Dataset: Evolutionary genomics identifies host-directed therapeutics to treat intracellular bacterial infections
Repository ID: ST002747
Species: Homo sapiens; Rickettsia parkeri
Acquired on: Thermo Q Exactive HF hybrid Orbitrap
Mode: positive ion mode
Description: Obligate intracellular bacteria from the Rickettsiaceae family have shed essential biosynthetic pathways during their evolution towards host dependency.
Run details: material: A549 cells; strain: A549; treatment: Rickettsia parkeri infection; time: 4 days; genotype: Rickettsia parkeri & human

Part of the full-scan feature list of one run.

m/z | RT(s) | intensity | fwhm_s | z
215.0876 | 92 | 5.3e5 | 14 | -
180.1593 | 92 | 4.8e5 | 13 | -
95.0491 | 92 | 3.4e5 | 2 | -
129.7426 | 93 | 9.6e5 | 2 | -
297.2843 | 93 | 6.0e5 | 10 | -
185.9832 | 93 | 5.6e5 | 4 | -
290.2689 | 93 | 3.2e5 | 3 | -
213.9826 | 93 | 1.7e6 | 20 | -
277.8599 | 94 | 4.8e5 | 18 | -
103.1311 | 94 | 3.2e5 | 4 | -
241.9981 | 94 | 4.3e5 | 5 | -
90.0549 | 94 | 3.9e5 | 12 | -
99.0137 | 94 | 5.2e5 | 12 | -
140.0471 | 94 | 5.1e5 | 5 | -
196.0478 | 94 | 3.8e5 | 8 | -
176.9526 | 94 | 3.7e5 | 7 | -
173.9599 | 94 | 3.1e5 | 4 | -
319.8886 | 94 | 2.9e5 | 4 | -
114.1276 | 94 | 2.7e5 | 4 | -
196.1747 | 96 | 4.6e5 | 4 | -
162.0761 | 96 | 6.2e5 | 9 | -
182.9945 | 96 | 5.8e5 | 3 | -
181.0142 | 96 | 5.6e5 | 3 | -
174.9532 | 96 | 2.1e6 | 39 | -
133.9271 | 96 | 3.3e5 | 3 | -
224.2004 | 96 | 2.4e5 | 3 | -
130.2454 | 97 | 3.2e5 | 2 | -
296.1349 | 97 | 8.2e5 | 7 | -
130.0533 | 97 | 7.0e5 | 6 | -
170.9609 | 97 | 5.9e5 | 12 | -
183.9814 | 97 | 4.4e5 | 6 | -
131.9743 | 97 | 3.3e5 | 4 | -
145.9854 | 98 | 1.2e6 | 48 | -
64.0159 | 98 | 5.9e5 | 14 | -
310.8549 | 98 | 4.7e5 | 10 | -
234.0979 | 98 | 9.7e5 | 15 | -
99.5122 | 98 | 5.4e5 | 13 | -
233.1119 | 98 | 5.4e5 | 8 | -
131.9297 | 99 | 8.5e5 | 39 | -
235.1801 | 99 | 3.5e5 | 6 | -
72.0444 | 99 | 4.4e5 | 8 | -
338.3415 | 100 | 4.2e5 | 6 | -
130.1417 | 101 | 9.5e5 | 14 | -
343.2409 | 101 | 4.2e5 | 4 | -
70.0651 | 101 | 4.9e5 | 2 | -
235.0910 | 101 | 4.1e5 | 6 | -
130.1461 | 102 | 1.9e6 | 3 | -
140.0470 | 102 | 5.0e5 | 4 | -
103.9558 | 102 | 8.6e5 | 10 | -
72.0810 | 102 | 7.9e5 | 5 | -
73.0889 | 102 | 6.4e5 | 8 | -
185.9831 | 102 | 3.7e5 | 4 | -
299.9123 | 103 | 2.3e6 | 23 | -
122.0430 | 103 | 2.3e6 | 15 | -
335.8764 | 103 | 7.8e5 | 19 | -
215.9796 | 103 | 7.0e5 | 6 | -
181.0141 | 103 | 3.4e5 | 4 | -
93.0447 | 103 | 1.5e6 | 15 | -
301.9127 | 103 | 4.8e5 | 18 | -
130.5772 | 104 | 2.4e6 | 3 | -
129.7424 | 104 | 2.4e6 | 3 | -
323.3095 | 104 | 1.4e6 | 6 | -
200.9786 | 104 | 7.6e5 | 6 | -
113.1153 | 104 | 4.7e5 | 10 | -
130.1693 | 104 | 2.6e6 | 4 | -
104.9017 | 105 | 2.8e5 | 4 | -
269.2051 | 105 | 5.9e5 | 13 | -
142.9620 | 105 | 6.2e5 | 17 | -
239.1487 | 106 | 1.1e6 | 6 | -
243.0019 | 106 | 6.0e5 | 16 | -
325.3213 | 106 | 4.5e5 | 4 | -
256.1753 | 106 | 9.7e5 | 8 | -
147.9835 | 106 | 4.7e5 | 25 | -
129.7426 | 107 | 1.6e6 | 2 | -
73.0889 | 107 | 9.1e5 | 3 | -
86.0966 | 107 | 7.3e5 | 10 | -
142.9590 | 107 | 4.4e5 | 7 | -
176.9593 | 107 | 5.0e5 | 3 | -
77.0389 | 107 | 3.9e5 | 4 | -
196.0478 | 107 | 3.4e5 | 10 | -
118.4265 | 107 | 3.4e5 | 5 | -
130.9663 | 108 | 1.1e6 | 36 | -
158.9487 | 108 | 1.7e6 | 35 | -
89.0597 | 108 | 3.7e5 | 3 | -
197.9798 | 109 | 1.3e6 | 30 | -
171.9928 | 109 | 1.2e6 | 17 | -
129.9584 | 109 | 4.6e5 | 2 | -
362.8951 | 109 | 4.5e5 | 15 | -
121.9661 | 109 | 4.4e5 | 27 | -
300.2015 | 109 | 8.6e5 | 6 | -
228.0074 | 109 | 4.3e5 | 12 | -
354.9316 | 109 | 3.5e5 | 17 | -
326.9197 | 109 | 2.8e5 | 12 | -
122.0964 | 109 | 1.7e6 | 6 | -
203.9710 | 109 | 1.1e6 | 34 | -
316.9024 | 109 | 1.1e6 | 33 | -
116.0705 | 109 | 8.8e5 | 13 | -
93.0738 | 109 | 6.4e5 | 121 | -
215.9793 | 109 | 4.6e5 | 16 | -
352.8667 | 109 | 3.5e5 | 11 | -
86.0600 | 109 | 3.1e5 | 4 | -
224.2006 | 109 | 3.0e5 | 54 | -
219.1741 | 109 | 2.6e5 | 7 | -
111.9683 | 109 | 2.4e5 | 6 | -
100.0756 | 110 | 2.5e6 | 27 | -
97.5144 | 110 | 5.0e5 | 5 | -
116.0818 | 110 | 4.5e5 | 7 | -
276.8962 | 110 | 4.2e5 | 2 | -
136.9999 | 110 | 3.4e5 | 16 | -
289.8831 | 110 | 3.1e5 | 12 | -
72.9372 | 110 | 3.1e5 | 7 | -
242.0049 | 110 | 2.7e5 | 3 | -
449.8137 | 110 | 2.7e5 | 6 | -
61.0398 | 110 | 1.3e6 | 68 | -
214.1009 | 110 | 4.4e5 | 7 | -
181.9927 | 110 | 2.4e5 | 2 | -
415.0112 | 111 | 2.7e5 | 5 | -
109.5215 | 111 | 2.4e5 | 10 | -
181.0143 | 111 | 3.6e5 | 6 | -
297.9169 | 111 | 3.4e5 | 14 | -
90.0550 | 111 | 3.1e5 | 137 | -
99.0136 | 111 | 3.1e5 | 4 | -
300.0922 | 111 | 4.5e5 | 8 | -
105.9538 | 111 | 4.1e5 | 29 | -
77.0388 | 111 | 2.6e5 | 2 | -
136.0617 | 112 | 1.5e6 | 27 | -
128.1433 | 112 | 4.8e5 | 10 | -
344.2274 | 112 | 4.7e5 | 6 | -
198.9783 | 112 | 4.6e5 | 36 | -
398.0212 | 112 | 2.7e5 | 7 | -
184.9890 | 112 | 2.5e5 | 7 | -
155.1541 | 112 | 2.5e5 | 6 | -
170.9850 | 112 | 2.4e5 | 4 | -
180.1017 | 113 | 1.9e6 | 7 | 1
150.0549 | 113 | 1.3e6 | 27 | -
111.0202 | 113 | 1.3e6 | 21 | -
70.0652 | 113 | 3.1e5 | 111 | -
241.0016 | 113 | 2.6e6 | 36 | -
169.0687 | 113 | 4.1e5 | 26 | -
198.1764 | 113 | 2.8e5 | 7 | -
120.0806 | 114 | 3.8e5 | 6 | -
182.9756 | 114 | 3.5e5 | 9 | -
129.1385 | 115 | 5.5e5 | 8 | -
214.0772 | 115 | 4.8e5 | 58 | -
110.5217 | 115 | 5.5e5 | 2 | -
140.9616 | 115 | 3.7e5 | 15 | -
388.2537 | 115 | 3.6e5 | 6 | -
77.0390 | 115 | 2.5e5 | 5 | -
60.0445 | 116 | 1.1e6 | 27 | -
432.2800 | 118 | 2.4e5 | 6 | -
110.5218 | 118 | 5.9e5 | 9 | -
250.0932 | 118 | 2.5e5 | 5 | -
77.0389 | 119 | 2.6e5 | 2 | -
160.0967 | 120 | 5.1e5 | 7 | -
97.9687 | 121 | 1.7e6 | 27 | -
242.0108 | 121 | 5.0e5 | 7 | -
182.9761 | 121 | 3.2e5 | 8 | -
87.0553 | 121 | 2.3e5 | 16 | -
214.1006 | 122 | 4.1e5 | 7 | -
116.0818 | 122 | 4.0e5 | 29 | -
301.2846 | 122 | 4.0e5 | 15 | -
100.0756 | 123 | 2.5e6 | 16 | -
83.0603 | 123 | 1.5e6 | 13 | -
135.1015 | 123 | 8.0e5 | 39 | -
182.9753 | 123 | 2.5e5 | 5 | -
196.1801 | 123 | 2.2e5 | 15 | -
77.0390 | 124 | 2.5e5 | 2 | -
246.2424 | 126 | 3.6e5 | 15 | -
110.5217 | 126 | 4.7e5 | 2 | -
116.0705 | 127 | 9.3e5 | 11 | -
182.9759 | 127 | 2.6e5 | 10 | -
214.0799 | 128 | 4.2e5 | 20 | -
86.0600 | 129 | 5.3e5 | 9 | -
146.0811 | 129 | 4.1e5 | 7 | -
113.9636 | 129 | 2.0e6 | 8 | -
136.0215 | 129 | 2.2e5 | 35 | -
110.5218 | 130 | 5.0e5 | 8 | -
61.0398 | 130 | 1.0e6 | 2 | -
77.0390 | 131 | 2.9e5 | 6 | -
83.0603 | 132 | 1.4e6 | 9 | -
134.0811 | 133 | 1.2e6 | 20 | -
106.0862 | 133 | 4.3e5 | 22 | -
350.0101 | 134 | 5.3e5 | 20 | -
114.0913 | 134 | 1.1e6 | 3 | -
84.0808 | 134 | 8.6e5 | 13 | -
316.2117 | 134 | 3.6e5 | 10 | -
105.9538 | 134 | 2.6e5 | 10 | -
116.1433 | 135 | 4.9e5 | 34 | -
214.0997 | 135 | 4.0e5 | 9 | -
196.1589 | 135 | 2.6e5 | 35 | -
281.0953 | 135 | 2.2e5 | 8 | -
75.0998 | 136 | 2.6e5 | 104 | -
235.0911 | 136 | 7.1e5 | 26 | 1
333.0199 | 136 | 2.3e5 | 20 | -
110.5218 | 137 | 4.2e5 | 14 | -
114.0662 | 137 | 3.3e5 | 38 | -
60.0445 | 137 | 1.0e6 | 15 | -
322.9912 | 137 | 3.7e5 | 26 | -
328.0410 | 138 | 3.2e5 | 25 | -
111.0202 | 139 | 1.0e6 | 7 | -
